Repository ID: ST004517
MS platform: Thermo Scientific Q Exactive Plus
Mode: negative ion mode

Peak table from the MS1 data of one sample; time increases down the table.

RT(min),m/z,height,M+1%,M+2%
13.77,219.984,1.4e5,-,-
13.77,258.995,9.8e4,-,-
13.77,955.251,9.6e4,-,-
13.78,84.991,6.7e5,-,-
13.78,180.973,1.9e5,-,-
13.78,298.006,1.3e5,-,-
13.78,251.948,9.7e4,-,-
13.79,432.279,3.5e5,24,-
13.79,505.302,4.1e5,28,-
13.81,510.284,1.7e5,27,-
13.83,311.202,9.7e5,22,-
13.83,295.228,4.6e5,18,-
13.83,469.332,3.0e5,31,-
13.83,317.233,1.9e5,18,-
13.83,515.338,1.6e5,30,-
13.83,474.322,1.3e5,34,-
13.83,325.200,9.5e4,-,-
13.83,361.260,2.9e5,19,-
13.83,485.327,1.5e5,33,-
13.85,617.384,3.6e5,40,-
13.85,449.312,1.8e5,-,-
13.85,663.390,1.4e5,40,-
13.85,493.338,1.1e5,-,-
13.85,576.339,9.0e4,32,-
13.86,342.265,6.8e5,20,-
13.86,301.166,6.1e5,15,-
13.86,537.328,3.6e5,26,-
13.86,337.143,3.0e5,-,-
13.86,656.251,2.7e5,-,-
13.86,405.286,2.2e5,-,-
13.86,431.317,1.7e5,27,-
13.86,361.239,1.4e5,23,-
13.86,84.008,1.0e5,-,-
13.86,339.140,9.6e4,-,-
13.86,450.299,9.5e4,-,-
13.86,789.193,9.0e4,27,-
13.87,442.296,3.8e5,29,-
13.87,384.276,3.0e5,-,-
13.87,480.309,2.8e5,23,-
13.87,492.310,2.3e5,28,-
13.87,917.248,1.1e5,-,-
13.87,249.150,1.1e5,-,-
13.87,853.232,9.4e4,32,-
13.88,560.359,1.7e5,36,-
13.88,543.330,1.2e5,-,-
13.88,981.246,1.2e5,28,-
13.89,462.180,2.0e5,31,-
13.89,446.327,1.6e5,30,-
13.89,457.332,1.2e5,27,-
13.89,345.207,1.1e5,-,-
13.91,356.186,2.1e5,-,-
13.91,568.362,1.8e5,30,-
13.91,569.332,1.3e5,-,-
13.92,617.384,8.3e5,39,-
13.92,507.273,1.9e5,21,-
13.94,384.275,9.2e5,21,-
13.94,342.265,6.5e5,17,-
13.94,380.280,4.3e5,-,-
13.94,365.269,4.1e5,26,-
13.94,399.184,3.4e5,25,-
13.94,362.255,2.9e5,-,-
13.94,412.343,2.7e5,-,-
13.94,440.187,2.1e5,30,-
13.94,382.181,1.7e5,-,-
13.94,527.316,1.3e5,-,-
13.94,299.808,1.3e5,-,-
13.94,478.294,1.2e5,41,-
13.94,97.439,1.2e5,-,-
13.95,453.262,5.7e5,25,-
13.95,791.603,3.4e5,59,-
13.95,939.726,2.2e5,-,-
13.95,413.094,1.7e5,-,-
13.95,525.307,1.5e5,-,-
13.95,689.494,1.4e5,42,-
13.95,461.327,1.1e5,-,-
13.95,538.324,1.1e5,-,-
13.95,386.291,1.1e5,-,-
13.95,489.322,1.0e5,-,-
13.95,298.708,1.0e5,-,-
13.95,593.369,9.0e4,-,-
13.96,727.412,3.3e5,35,-
13.96,535.400,1.1e5,-,-
13.97,406.257,3.8e5,24,-
13.97,433.296,3.6e5,31,-
13.97,505.224,3.2e5,38,-
13.97,481.281,3.1e5,34,-
13.97,361.238,1.9e5,-,-
13.97,357.218,1.1e5,-,-
13.97,663.508,1.0e5,33,-
13.97,522.334,9.1e4,-,-
13.98,389.270,6.9e5,28,-
13.98,435.234,2.8e5,19,-
13.98,474.245,1.8e5,21,-
13.98,474.286,9.3e4,47,-
13.99,269.212,2.6e5,21,-
13.99,324.218,1.8e5,-,-
14.00,84.991,5.5e5,-,-
14.00,392.281,1.6e5,25,-
14.01,491.244,3.8e5,30,7
14.01,312.172,2.5e5,-,-
